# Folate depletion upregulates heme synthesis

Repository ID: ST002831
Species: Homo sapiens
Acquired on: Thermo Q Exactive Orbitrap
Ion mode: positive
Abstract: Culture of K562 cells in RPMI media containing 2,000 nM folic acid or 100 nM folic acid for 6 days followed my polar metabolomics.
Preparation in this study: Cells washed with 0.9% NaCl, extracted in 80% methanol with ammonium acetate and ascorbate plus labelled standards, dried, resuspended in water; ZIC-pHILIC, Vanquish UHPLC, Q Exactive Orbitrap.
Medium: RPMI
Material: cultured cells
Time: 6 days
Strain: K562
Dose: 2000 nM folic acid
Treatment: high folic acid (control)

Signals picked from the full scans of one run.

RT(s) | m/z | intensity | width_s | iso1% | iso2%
191 | 274.092 | 1.5e6 | 17 | - | -
191 | 276.071 | 1.3e6 | 32 | - | -
191 | 294.082 | 9.9e5 | 32 | - | -
191 | 132.066 | 9.9e5 | 13 | - | -
191 | 189.087 | 8.9e5 | 15 | - | -
191 | 144.982 | 8.6e5 | 19 | - | -
191 | 248.113 | 7.4e5 | 21 | - | -
191 | 296.060 | 7.0e5 | 11 | - | -
191 | 230.103 | 6.9e5 | 19 | - | -
191 | 218.083 | 6.4e5 | 13 | - | -
191 | 319.129 | 5.6e5 | 13 | - | -
191 | 235.101 | 5.4e5 | 24 | - | -
191 | 146.981 | 4.8e5 | 17 | - | -
191 | 289.056 | 4.1e5 | 21 | - | -
191 | 153.030 | 4.0e5 | 17 | - | -
191 | 306.118 | 3.7e5 | 41 | - | -
191 | 196.108 | 3.6e5 | 13 | - | -
191 | 236.103 | 3.4e5 | 13 | - | -
191 | 380.119 | 3.2e5 | 21 | - | -
191 | 308.098 | 3.1e5 | 16 | - | -
191 | 280.103 | 3.0e5 | 17 | - | -
191 | 303.082 | 2.8e5 | 19 | - | -
191 | 200.092 | 2.7e5 | 30 | - | -
191 | 408.115 | 2.5e5 | 15 | - | -
191 | 243.061 | 2.5e5 | 9 | - | -
191 | 384.093 | 2.3e5 | 9 | - | -
191 | 368.119 | 2.3e5 | 11 | - | -
191 | 223.072 | 2.2e5 | 28 | - | -
191 | 306.082 | 2.2e5 | 15 | - | -
191 | 300.119 | 2.1e5 | 11 | - | -
191 | 336.093 | 2.1e5 | 19 | - | -
191 | 785.588 | 1.8e5 | 9 | - | -
191 | 265.130 | 1.8e5 | 9 | - | -
191 | 282.109 | 1.8e5 | 9 | - | -
191 | 155.034 | 1.7e5 | 11 | - | -
191 | 224.103 | 1.7e5 | 15 | - | -
191 | 371.109 | 1.7e5 | 15 | - | -
194 | 187.024 | 1.6e6 | 13 | - | -
194 | 217.035 | 1.5e6 | 13 | - | -
194 | 116.071 | 6.9e5 | 30 | - | -
194 | 212.103 | 6.3e5 | 13 | - | -
194 | 175.072 | 6.2e5 | 21 | - | -
194 | 97.076 | 5.5e5 | 13 | - | -
194 | 128.034 | 4.6e5 | 32 | - | -
194 | 146.081 | 4.6e5 | 13 | - | -
194 | 198.088 | 3.8e5 | 11 | - | -
194 | 159.077 | 3.7e5 | 24 | - | -
194 | 176.035 | 3.4e5 | 11 | - | -
194 | 184.108 | 3.3e5 | 13 | - | -
194 | 239.016 | 2.9e5 | 9 | - | -
194 | 339.264 | 2.8e5 | 9 | - | -
194 | 284.197 | 2.7e5 | 32 | - | -
194 | 267.098 | 2.6e5 | 13 | - | -
194 | 240.087 | 2.5e5 | 9 | - | -
194 | 293.099 | 2.3e5 | 9 | - | -
194 | 339.141 | 2.3e5 | 11 | - | -
194 | 298.056 | 2.1e5 | 11 | - | -
194 | 130.159 | 1.9e5 | 15 | - | -
194 | 213.099 | 1.8e5 | 11 | - | -
196 | 137.035 | 1.4e6 | 19 | - | -
196 | 126.055 | 1.2e6 | 13 | - | -
196 | 285.072 | 1.1e6 | 19 | - | -
196 | 194.093 | 1.0e6 | 17 | - | -
196 | 206.103 | 9.0e5 | 28 | - | -
196 | 245.063 | 6.8e5 | 17 | - | -
196 | 266.135 | 5.3e5 | 13 | - | -
196 | 384.150 | 4.5e5 | 24 | - | -
196 | 356.119 | 4.3e5 | 26 | - | -
196 | 544.131 | 2.8e5 | 13 | - | -
196 | 181.061 | 2.7e5 | 13 | - | -
196 | 269.113 | 2.7e5 | 11 | - | -
196 | 221.104 | 2.4e5 | 13 | - | -
198 | 155.045 | 1.3e6 | 19 | - | -
198 | 231.098 | 1.3e6 | 26 | - | -
198 | 350.126 | 5.0e5 | 9 | - | -
198 | 145.097 | 4.1e5 | 15 | - | -
198 | 169.050 | 3.9e5 | 19 | - | -
198 | 204.123 | 2.6e5 | 13 | - | -
200 | 516.099 | 7.0e5 | 22 | - | -
200 | 345.110 | 5.9e5 | 13 | - | -
200 | 126.066 | 5.0e5 | 19 | - | -
200 | 204.051 | 3.9e5 | 19 | - | -
200 | 315.130 | 3.4e5 | 17 | - | -
200 | 184.085 | 3.0e5 | 11 | - | -
200 | 127.039 | 2.8e5 | 15 | - | -
200 | 352.124 | 2.4e5 | 19 | - | -
200 | 301.056 | 2.2e5 | 11 | - | -
200 | 321.082 | 1.8e5 | 11 | - | -
202 | 430.099 | 1.5e6 | 15 | - | -
202 | 458.130 | 1.0e6 | 17 | - | -
202 | 392.136 | 9.8e5 | 13 | - | -
202 | 300.092 | 8.3e5 | 22 | - | -
202 | 364.105 | 8.1e5 | 13 | - | -
202 | 221.077 | 7.4e5 | 13 | - | -
202 | 143.034 | 7.1e5 | 15 | - | -
202 | 266.114 | 7.1e5 | 15 | - | -
202 | 271.064 | 6.6e5 | 17 | - | -
202 | 340.124 | 6.4e5 | 17 | - | -
202 | 255.034 | 6.0e5 | 15 | - | -
202 | 109.040 | 5.9e5 | 17 | - | -
202 | 457.134 | 4.7e5 | 13 | - | -
202 | 398.147 | 4.5e5 | 11 | - | -
202 | 361.075 | 3.7e5 | 17 | - | -
202 | 275.124 | 3.3e5 | 26 | - | -
202 | 111.008 | 3.1e5 | 11 | - | -
202 | 368.155 | 3.0e5 | 13 | - | -
202 | 404.119 | 2.9e5 | 11 | - | -
202 | 239.103 | 2.1e5 | 9 | - | -
202 | 172.032 | 2.1e5 | 11 | - | -
204 | 185.082 | 1.6e6 | 17 | - | -
204 | 200.056 | 1.3e6 | 22 | - | -
204 | 185.100 | 1.0e6 | 11 | - | -
204 | 290.092 | 9.9e5 | 11 | - | -
204 | 189.040 | 9.4e5 | 19 | - | -
204 | 277.016 | 9.4e5 | 19 | - | -
204 | 429.103 | 8.7e5 | 15 | - | -
204 | 294.099 | 8.0e5 | 11 | - | -
204 | 360.129 | 6.8e5 | 17 | - | -
204 | 435.054 | 6.8e5 | 17 | - | -
204 | 564.120 | 6.6e5 | 22 | - | -
204 | 512.196 | 5.2e5 | 13 | - | -
204 | 339.060 | 5.1e5 | 13 | - | -
204 | 209.092 | 4.9e5 | 24 | - | -
204 | 220.093 | 4.3e5 | 15 | - | -
204 | 434.058 | 4.2e5 | 13 | - | -
204 | 316.065 | 3.9e5 | 34 | - | -
204 | 345.080 | 3.8e5 | 15 | - | -
204 | 511.199 | 3.5e5 | 11 | - | -
204 | 276.077 | 3.5e5 | 9 | - | -
204 | 239.175 | 3.2e5 | 19 | - | -
204 | 129.036 | 3.2e5 | 13 | - | -
204 | 328.103 | 2.9e5 | 15 | - | -
204 | 236.077 | 2.8e5 | 21 | - | -
204 | 329.050 | 2.8e5 | 9 | - | -
204 | 347.054 | 2.8e5 | 9 | - | -
204 | 276.020 | 2.4e5 | 11 | - | -
204 | 84.509 | 2.2e5 | 9 | - | -
204 | 744.554 | 2.2e5 | 13 | - | -
206 | 501.170 | 1.6e6 | 15 | 19 | -
206 | 119.034 | 1.5e6 | 11 | - | -
206 | 225.048 | 1.2e6 | 15 | - | -
206 | 267.050 | 1.2e6 | 15 | - | -
206 | 245.077 | 9.3e5 | 43 | - | -
206 | 483.168 | 9.0e5 | 13 | - | -
206 | 105.055 | 8.2e5 | 11 | - | -
206 | 249.078 | 7.8e5 | 13 | - | -
206 | 330.084 | 7.8e5 | 17 | - | -
206 | 231.067 | 6.1e5 | 13 | - | -
206 | 171.040 | 6.1e5 | 13 | - | -
206 | 387.151 | 4.7e5 | 9 | - | -
206 | 91.039 | 4.3e5 | 11 | - | -
206 | 355.114 | 4.2e5 | 11 | - | -
206 | 166.098 | 3.9e5 | 15 | - | -
206 | 124.039 | 3.6e5 | 13 | - | -
206 | 219.067 | 2.9e5 | 11 | - | -
206 | 246.117 | 2.6e5 | 11 | - | -
206 | 412.163 | 2.1e5 | 9 | - | -
206 | 406.098 | 1.9e5 | 17 | - | -
206 | 242.114 | 1.9e5 | 15 | - | -
209 | 120.068 | 1.6e6 | 15 | - | -
209 | 148.061 | 1.6e6 | 13 | - | -
209 | 190.071 | 1.5e6 | 17 | - | -
209 | 364.116 | 1.0e6 | 13 | - | -
209 | 418.098 | 9.2e5 | 17 | - | -
209 | 500.173 | 8.5e5 | 11 | - | -
209 | 259.042 | 8.5e5 | 15 | - | -
209 | 283.044 | 7.6e5 | 22 | - | -
209 | 377.163 | 7.2e5 | 11 | - | -
209 | 356.161 | 6.8e5 | 15 | - | -
209 | 292.092 | 6.4e5 | 13 | - | -
209 | 173.038 | 6.1e5 | 13 | - | -
209 | 192.082 | 5.7e5 | 13 | - | -
209 | 411.178 | 5.5e5 | 15 | - | -
209 | 381.086 | 5.5e5 | 13 | - | -
209 | 219.050 | 5.1e5 | 17 | - | -
209 | 399.145 | 4.3e5 | 13 | - | -
209 | 176.092 | 4.1e5 | 19 | - | -
209 | 209.054 | 3.2e5 | 17 | - | -
209 | 154.074 | 3.0e5 | 9 | - | -
209 | 119.061 | 3.0e5 | 13 | - | -
209 | 446.130 | 1.9e5 | 9 | - | -
209 | 118.050 | 1.7e5 | 11 | - | -
211 | 192.029 | 8.9e5 | 17 | - | -
211 | 382.188 | 7.5e5 | 15 | - | -
211 | 170.093 | 5.7e5 | 34 | - | -
211 | 254.066 | 5.0e5 | 30 | - | -
211 | 182.009 | 4.8e5 | 13 | - | -
211 | 253.139 | 4.8e5 | 13 | - | -
211 | 201.040 | 4.7e5 | 22 | - | -
211 | 138.019 | 4.2e5 | 17 | - | -
211 | 273.060 | 3.9e5 | 41 | - | -
211 | 100.039 | 3.5e5 | 19 | - | -
211 | 269.113 | 3.5e5 | 22 | - | -
211 | 370.098 | 3.4e5 | 22 | - | -
211 | 217.119 | 3.3e5 | 17 | - | -
211 | 358.077 | 2.9e5 | 22 | - | -
211 | 211.060 | 2.3e5 | 9 | - | -
211 | 272.124 | 1.9e5 | 17 | - | -
211 | 305.025 | 1.8e5 | 11 | - | -
211 | 362.108 | 1.8e5 | 13 | - | -
213 | 113.040 | 8.4e5 | 9 | - | -
213 | 185.161 | 5.8e5 | 17 | - | -
213 | 315.130 | 5.1e5 | 11 | - | -
213 | 239.055 | 2.8e5 | 24 | - | -
213 | 704.578 | 2.6e5 | 41 | - | -
215 | 113.103 | 1.5e6 | 9 | - | -
215 | 126.055 | 1.0e6 | 22 | - | -
215 | 265.130 | 3.0e5 | 26 | - | -
215 | 772.621 | 2.8e5 | 91 | - | -
215 | 208.022 | 2.8e5 | 17 | - | -
215 | 352.103 | 2.2e5 | 11 | - | -
217 | 305.142 | 8.1e5 | 13 | - | -
217 | 109.076 | 7.8e5 | 15 | - | -
217 | 377.146 | 5.9e5 | 17 | - | -
217 | 232.155 | 5.5e5 | 15 | - | -
217 | 419.316 | 4.5e5 | 380 | - | -
217 | 82.053 | 3.8e5 | 15 | - | -
217 | 808.584 | 2.7e5 | 47 | - | -
217 | 380.082 | 2.0e5 | 17 | - | -
219 | 136.003 | 1.7e6 | 19 | - | -
219 | 113.038 | 8.2e5 | 9 | - | -
219 | 287.057 | 5.3e5 | 11 | - | -
219 | 289.055 | 3.6e5 | 9 | - | -
219 | 243.061 | 3.0e5 | 41 | - | -
219 | 216.020 | 2.7e5 | 13 | - | -
219 | 84.508 | 1.8e5 | 13 | - | -
219 | 346.077 | 1.3e5 | 11 | - | -
221 | 271.075 | 1.7e6 | 26 | - | -
221 | 113.077 | 1.3e6 | 13 | - | -
221 | 113.078 | 9.3e5 | 13 | - | -
221 | 347.061 | 6.1e5 | 22 | - | -
221 | 157.078 | 5.2e5 | 11 | - | -
221 | 118.123 | 3.8e5 | 13 | - | -
221 | 184.073 | 3.3e5 | 39 | - | -
221 | 190.011 | 2.6e5 | 13 | - | -
221 | 120.068 | 2.2e5 | 9 | - | -
221 | 324.093 | 2.2e5 | 19 | - | -
221 | 304.066 | 1.9e5 | 22 | - | -
221 | 152.082 | 1.8e5 | 19 | - | -
224 | 168.029 | 1.7e6 | 22 | - | -
224 | 150.055 | 1.4e6 | 13 | - | -
224 | 99.055 | 1.3e6 | 13 | - | -
224 | 154.014 | 6.3e5 | 39 | - | -
224 | 156.077 | 5.9e5 | 15 | - | -
224 | 303.082 | 5.0e5 | 19 | - | -
224 | 392.119 | 4.2e5 | 13 | - | -
224 | 81.045 | 3.2e5 | 15 | - | -
224 | 315.082 | 2.4e5 | 11 | - | -
224 | 211.089 | 2.4e5 | 17 | - | -
224 | 417.064 | 2.4e5 | 9 | - | -
224 | 305.074 | 1.8e5 | 9 | - | -
224 | 163.133 | 1.6e5 | 26 | - | -
224 | 183.041 | 1.5e5 | 15 | - | -
224 | 327.119 | 1.5e5 | 13 | - | -
224 | 388.087 | 1.3e5 | 11 | - | -
226 | 170.045 | 1.6e6 | 54 | - | -
226 | 262.092 | 1.5e6 | 19 | 15 | -
226 | 283.093 | 1.4e6 | 34 | - | -
226 | 150.113 | 7.2e5 | 15 | - | -
226 | 329.115 | 6.5e5 | 13 | - | -
226 | 255.098 | 5.7e5 | 24 | - | -
226 | 228.062 | 5.5e5 | 19 | - | -
226 | 268.129 | 5.0e5 | 15 | - | -
226 | 219.098 | 4.5e5 | 37 | - | -
226 | 230.248 | 4.1e5 | 22 | - | -
226 | 257.113 | 3.9e5 | 19 | - | -
226 | 144.982 | 3.6e5 | 41 | - | -
226 | 412.109 | 3.3e5 | 22 | - | -
226 | 223.072 | 2.9e5 | 19 | - | -
226 | 303.119 | 2.5e5 | 37 | - | -
226 | 319.114 | 2.3e5 | 30 | - | -
226 | 446.130 | 2.2e5 | 9 | - | -
226 | 139.123 | 2.1e5 | 30 | - | -
226 | 193.072 | 2.0e5 | 13 | - | -
226 | 311.087 | 1.9e5 | 30 | - | -
226 | 744.554 | 1.8e5 | 17 | - | -
226 | 276.108 | 1.7e5 | 9 | - | -
226 | 272.124 | 1.7e5 | 9 | - | -
228 | 400.109 | 1.4e6 | 22 | 15 | -
228 | 241.082 | 8.8e5 | 22 | - | -
228 | 220.045 | 5.7e5 | 24 | - | -
228 | 258.061 | 3.4e5 | 41 | - | -
228 | 333.093 | 2.6e5 | 19 | - | -
228 | 129.066 | 2.3e5 | 24 | - | -
228 | 334.077 | 2.3e5 | 24 | - | -
230 | 166.050 | 5.6e5 | 28 | - | -
230 | 194.045 | 5.4e5 | 26 | - | -
230 | 107.061 | 5.3e5 | 15 | - | -
230 | 145.061 | 5.0e5 | 13 | - | -
230 | 198.040 | 4.5e5 | 19 | - | -
230 | 234.134 | 4.3e5 | 26 | - | -
230 | 188.019 | 4.2e5 | 19 | - | -
230 | 230.988 | 3.9e5 | 17 | - | -
230 | 264.108 | 3.6e5 | 22 | - | -
230 | 193.059 | 3.5e5 | 11 | - | -
230 | 165.066 | 3.3e5 | 15 | - | -
230 | 428.141 | 2.7e5 | 15 | - | -
230 | 330.081 | 2.6e5 | 35 | - | -
230 | 173.056 | 2.3e5 | 17 | - | -
230 | 231.050 | 2.3e5 | 26 | - | -
230 | 219.060 | 2.3e5 | 22 | - | -
230 | 285.108 | 2.2e5 | 32 | - | -
230 | 151.061 | 2.2e5 | 11 | - | -
230 | 251.114 | 2.0e5 | 19 | - | -
230 | 315.119 | 1.8e5 | 37 | - | -
230 | 134.071 | 1.8e5 | 9 | - | -
230 | 230.102 | 1.8e5 | 17 | - | -
230 | 308.134 | 1.7e5 | 18 | - | -
230 | 407.152 | 1.5e5 | 13 | - | -
232 | 259.093 | 1.1e6 | 32 | - | -
232 | 419.130 | 7.3e5 | 19 | - | -
232 | 272.040 | 7.2e5 | 17 | - | -
232 | 385.170 | 7.1e5 | 22 | - | -
232 | 256.093 | 6.1e5 | 22 | - | -
232 | 313.103 | 5.9e5 | 22 | - | -
232 | 271.093 | 5.1e5 | 30 | - | -
232 | 312.033 | 5.0e5 | 17 | - | -
232 | 304.139 | 4.4e5 | 45 | - | -
232 | 144.066 | 3.8e5 | 22 | - | -
232 | 157.170 | 3.8e5 | 48 | - | -
232 | 327.082 | 3.2e5 | 82 | - | -
232 | 315.175 | 3.1e5 | 30 | - | -
232 | 405.064 | 2.9e5 | 22 | - | -
232 | 284.077 | 2.8e5 | 34 | - | -
232 | 118.050 | 2.7e5 | 30 | - | -
232 | 197.056 | 2.7e5 | 24 | - | -
232 | 341.098 | 2.6e5 | 47 | - | -
232 | 402.065 | 2.4e5 | 28 | - | -
232 | 244.045 | 2.4e5 | 28 | - | -
232 | 235.071 | 2.4e5 | 15 | - | -
232 | 326.108 | 2.3e5 | 30 | - | -
232 | 707.542 | 2.3e5 | 35 | - | -
232 | 297.071 | 2.2e5 | 43 | - | -
232 | 190.035 | 2.2e5 | 15 | - | -
232 | 338.342 | 2.2e5 | 45 | - | -
232 | 84.509 | 2.0e5 | 30 | - | -
232 | 238.092 | 1.9e5 | 13 | - | -
232 | 398.166 | 1.9e5 | 19 | - | -
232 | 287.145 | 1.9e5 | 13 | - | -
232 | 307.077 | 1.9e5 | 17 | - | -
232 | 159.029 | 1.9e5 | 17 | - | -
232 | 312.071 | 1.8e5 | 17 | - | -
232 | 161.045 | 1.7e5 | 11 | - | -
232 | 745.593 | 1.7e5 | 45 | - | -
232 | 208.061 | 1.7e5 | 24 | - | -
232 | 156.029 | 1.7e5 | 24 | - | -
232 | 285.060 | 1.6e5 | 11 | - | -
232 | 370.135 | 1.6e5 | 19 | - | -
232 | 271.064 | 1.5e5 | 11 | - | -
232 | 151.050 | 1.4e5 | 22 | - | -
234 | 338.108 | 1.2e6 | 37 | - | -
234 | 239.103 | 1.2e6 | 19 | 13 | -
234 | 171.040 | 8.5e5 | 22 | - | -
234 | 332.061 | 7.8e5 | 32 | - | -
234 | 228.051 | 5.5e5 | 50 | - | -
234 | 255.061 | 4.6e5 | 24 | - | -
234 | 201.051 | 4.4e5 | 37 | - | -
234 | 224.103 | 4.3e5 | 22 | - | -
234 | 240.050 | 3.6e5 | 24 | - | -
234 | 332.098 | 2.4e5 | 54 | - | -
234 | 378.104 | 2.4e5 | 19 | - | -
234 | 265.082 | 2.2e5 | 13 | - | -
234 | 158.009 | 2.1e5 | 13 | - | -
234 | 198.088 | 2.0e5 | 32 | - | -
234 | 180.029 | 1.9e5 | 17 | - | -
234 | 331.064 | 1.8e5 | 17 | - | -
234 | 263.076 | 1.8e5 | 11 | - | -
234 | 774.635 | 1.5e5 | 9 | - | -
234 | 313.067 | 1.5e5 | 9 | - | -
234 | 763.595 | 1.5e5 | 26 | - | -
234 | 200.165 | 1.5e5 | 41 | - | -
237 | 321.082 | 4.5e5 | 50 | - | -
237 | 366.140 | 4.3e5 | 39 | - | -
237 | 397.109 | 3.9e5 | 26 | - | -
237 | 377.119 | 3.9e5 | 28 | - | -
237 | 266.025 | 3.8e5 | 24 | - | -
237 | 241.071 | 3.4e5 | 58 | - | -
237 | 310.113 | 3.0e5 | 17 | - | -
237 | 288.108 | 2.9e5 | 24 | - | -
237 | 119.086 | 2.6e5 | 39 | - | -
237 | 154.050 | 2.4e5 | 22 | - | -
237 | 343.114 | 1.9e5 | 54 | - | -
237 | 121.003 | 1.8e5 | 13 | - | -
237 | 263.124 | 1.7e5 | 35 | - | -
237 | 200.075 | 1.7e5 | 13 | - | -
237 | 181.061 | 1.5e5 | 28 | - | -
237 | 233.056 | 1.5e5 | 15 | - | -
237 | 261.080 | 1.4e5 | 9 | - | -
237 | 241.155 | 1.3e5 | 13 | - | -
237 | 139.014 | 1.2e5 | 9 | - | -
237 | 276.108 | 1.2e5 | 9 | - | -
239 | 289.067 | 1.4e6 | 15 | - | -
239 | 215.067 | 8.6e5 | 58 | - | -
239 | 207.088 | 7.0e5 | 17 | - | -
239 | 124.040 | 5.9e5 | 17 | - | -
239 | 284.040 | 3.1e5 | 19 | - | -
239 | 291.071 | 2.9e5 | 37 | - | -
239 | 140.034 | 2.7e5 | 30 | - | -
239 | 226.082 | 2.7e5 | 32 | - | -
239 | 395.130 | 2.6e5 | 19 | - | -
